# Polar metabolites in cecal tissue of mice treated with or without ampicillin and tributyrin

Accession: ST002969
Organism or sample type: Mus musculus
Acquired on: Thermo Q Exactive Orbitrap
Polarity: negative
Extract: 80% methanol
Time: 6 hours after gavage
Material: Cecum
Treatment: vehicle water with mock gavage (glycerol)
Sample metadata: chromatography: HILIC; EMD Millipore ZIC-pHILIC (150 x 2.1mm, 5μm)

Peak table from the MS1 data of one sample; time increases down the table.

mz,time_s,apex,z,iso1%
88.988,1202,3.9e4,-,-
242.873,1202,3.2e4,-,-
94.981,1206,1.2e5,-,-
60.977,1206,3.8e4,-,-
103.999,1208,1.1e5,-,-
73.001,1208,7.2e4,-,-
107.036,1210,6.5e4,-,-
164.960,1216,1.1e5,-,-
116.035,1216,6.6e4,-,-
206.929,1218,3.7e4,-,-
143.916,1220,1.3e5,-,-
61.008,1222,3.5e4,-,-
109.041,1224,1.9e5,-,-
116.035,1226,6.5e4,-,-
192.911,1226,3.0e4,-,-
60.978,1228,3.6e4,-,-
117.929,1234,2.1e5,-,-
103.999,1234,1.1e5,-,-
114.934,1234,9.8e4,-,-
134.895,1234,7.6e4,-,-
61.008,1234,3.3e4,-,-
99.926,1236,3.0e4,-,-
195.906,1240,8.2e4,-,-
118.927,1240,5.5e4,-,-
73.002,1242,7.1e4,-,-
61.008,1244,3.5e4,-,-
121.052,1244,2.9e4,-,-
107.036,1246,5.5e4,-,-
60.977,1250,3.6e4,-,-
180.931,1256,2.8e4,-,-
103.040,1258,8.9e4,-,-
61.997,1262,1.4e5,-,-
98.025,1262,9.5e4,-,-
122.025,1266,1.2e5,-,-
61.008,1266,3.1e4,-,-
107.036,1268,5.9e4,-,-
116.035,1276,7.9e4,-,-
115.040,1280,7.7e4,-,-
73.002,1282,6.3e4,-,-
126.031,1286,1.1e5,-,-
98.025,1286,1.0e5,-,-
73.002,1292,6.7e4,-,-
72.993,1294,3.8e4,-,-
107.036,1300,3.3e4,-,-
61.008,1300,2.8e4,-,-
112.937,1304,1.0e5,-,-
142.051,1304,4.9e4,-,-
60.977,1304,3.5e4,-,-
61.996,1306,1.8e5,-,-
61.008,1308,3.1e4,-,-
122.988,1312,6.1e4,-,-
125.036,1314,7.3e4,-,-
133.014,1314,4.7e4,-,-
114.989,1316,3.0e4,-,-
106.041,1318,2.1e5,-,-
61.008,1328,2.9e4,-,-
73.002,1332,6.6e4,-,-
107.036,1332,6.1e4,-,-
116.035,1334,7.4e4,-,-
129.019,1334,6.1e4,-,-
61.008,1334,3.1e4,-,-
125.036,1338,7.1e4,-,-
60.977,1338,3.2e4,-,-
146.046,1346,6.4e4,-,-
61.009,1346,3.1e4,-,-
102.989,1346,2.8e4,-,-
107.036,1356,9.0e4,-,-
238.892,1356,5.4e4,-,-
61.008,1358,2.8e4,-,-
117.929,1359,1.0e5,1,9
73.003,1361,3.3e4,-,-
60.977,1363,3.3e4,-,-
121.030,1365,8.2e4,1,10
106.041,1369,2.6e5,-,-
107.036,1369,9.4e4,-,-
136.052,1369,4.6e4,-,-
92.026,1369,4.2e4,-,-
68.014,1369,4.0e4,-,-
132.057,1369,3.5e4,-,-
148.052,1369,2.8e4,-,-
165.019,1377,1.3e5,-,-
226.966,1377,1.1e5,-,-
61.008,1381,3.4e4,-,-
115.040,1385,8.1e4,-,-
73.002,1389,6.5e4,-,-
112.023,1393,1.4e5,-,-
96.960,1393,5.6e4,-,-
126.031,1399,1.2e5,-,-
60.977,1399,3.0e4,-,-
121.030,1405,7.7e4,-,-
73.002,1415,6.1e4,-,-
96.960,1417,5.1e4,-,-
103.040,1419,9.8e4,-,-
61.008,1423,3.0e4,-,-
118.966,1429,5.3e4,-,-
73.003,1433,4.7e4,-,-
105.019,1433,3.5e4,-,-
117.929,1437,7.5e4,-,-
130.984,1441,9.4e4,-,-
121.030,1443,7.4e4,1,12
61.008,1443,2.9e4,-,-
103.040,1449,9.3e4,-,-
115.040,1449,7.6e4,-,-
116.035,1455,8.8e4,-,-
145.062,1455,4.0e4,-,-
62.997,1459,1.0e5,-,-
130.051,1459,7.1e4,-,-
61.008,1459,2.9e4,-,-
60.978,1465,3.1e4,-,-
242.944,1469,4.5e4,-,-
105.019,1473,3.6e4,-,-
73.003,1479,4.6e4,-,-
118.966,1483,5.8e4,-,-
61.009,1483,2.8e4,-,-
160.976,1487,8.5e4,-,-
146.961,1491,1.1e5,-,-
103.040,1493,1.0e5,-,-
98.025,1495,1.1e5,-,-
130.051,1495,7.3e4,-,-
90.028,1497,1.0e5,-,-
61.008,1499,2.9e4,-,-
73.002,1501,6.2e4,-,-
127.015,1501,5.5e4,-,-
90.972,1501,3.6e4,-,-
294.953,1501,3.4e4,-,-
130.984,1505,9.3e4,-,-
101.025,1507,2.3e5,-,-
145.062,1507,4.6e4,-,-
174.956,1509,3.0e5,1,6
146.046,1509,8.5e4,-,-
114.989,1509,3.6e4,-,-
126.031,1511,1.1e5,-,-
125.036,1511,8.1e4,-,-
112.023,1513,1.4e5,-,-
115.040,1515,7.5e4,-,-
112.052,1517,9.8e4,-,-
96.960,1517,5.3e4,-,-
131.035,1525,5.3e4,-,-
256.955,1529,3.5e4,-,-
112.017,1533,2.9e4,-,-
127.015,1535,5.7e4,-,-
240.893,1535,3.8e4,-,-
206.973,1537,1.3e5,1,5
116.035,1541,8.0e4,-,-
122.988,1543,1.2e5,-,-
129.019,1545,5.5e4,-,-
60.977,1545,3.0e4,-,-
150.983,1547,2.9e5,-,-
98.967,1549,3.5e4,-,-
228.960,1553,5.5e4,-,-
73.002,1557,6.0e4,-,-
147.030,1557,3.4e4,-,-
200.965,1559,4.2e4,-,-
168.067,1559,3.7e4,-,-
90.028,1561,9.1e4,-,-
104.035,1561,4.2e4,-,-
117.056,1569,4.2e4,-,-
278.943,1571,3.2e4,-,-
98.025,1573,1.1e5,-,-
62.997,1573,1.1e5,-,-
90.028,1575,9.9e4,-,-
73.002,1577,6.1e4,-,-
114.989,1583,3.4e4,-,-
60.977,1583,2.9e4,-,-
61.997,1585,1.2e5,-,-
90.028,1587,9.3e4,-,-
113.989,1589,3.4e4,-,-
146.961,1595,1.0e5,-,-
94.993,1597,6.3e4,-,-
118.051,1599,6.6e4,-,-
112.023,1603,1.4e5,-,-
115.040,1603,7.5e4,-,-
73.002,1603,6.3e4,-,-
127.015,1603,5.6e4,-,-
61.008,1603,3.0e4,-,-
118.966,1607,5.2e4,-,-
103.040,1611,9.2e4,-,-
121.030,1611,8.2e4,-,-
143.916,1611,3.6e4,-,-
109.041,1617,2.2e5,-,-
127.015,1617,5.2e4,-,-
338.197,1617,5.2e4,1,24
136.052,1617,3.6e4,-,-
61.008,1617,3.5e4,-,-
149.994,1617,3.1e4,-,-
250.948,1619,3.2e4,-,-
73.003,1623,4.9e4,-,-
61.008,1625,3.7e4,-,-
89.941,1627,4.3e4,-,-
111.000,1629,4.7e4,-,-
125.900,1629,4.4e4,-,-
60.977,1629,3.8e4,-,-
112.052,1631,1.4e5,-,-
90.010,1633,7.9e4,-,-
100.986,1633,3.6e4,-,-
121.030,1635,7.6e4,-,-
61.008,1635,4.9e4,-,-
581.527,1635,2.9e4,-,-
145.052,1641,4.6e4,-,-
123.902,1643,1.1e5,-,-
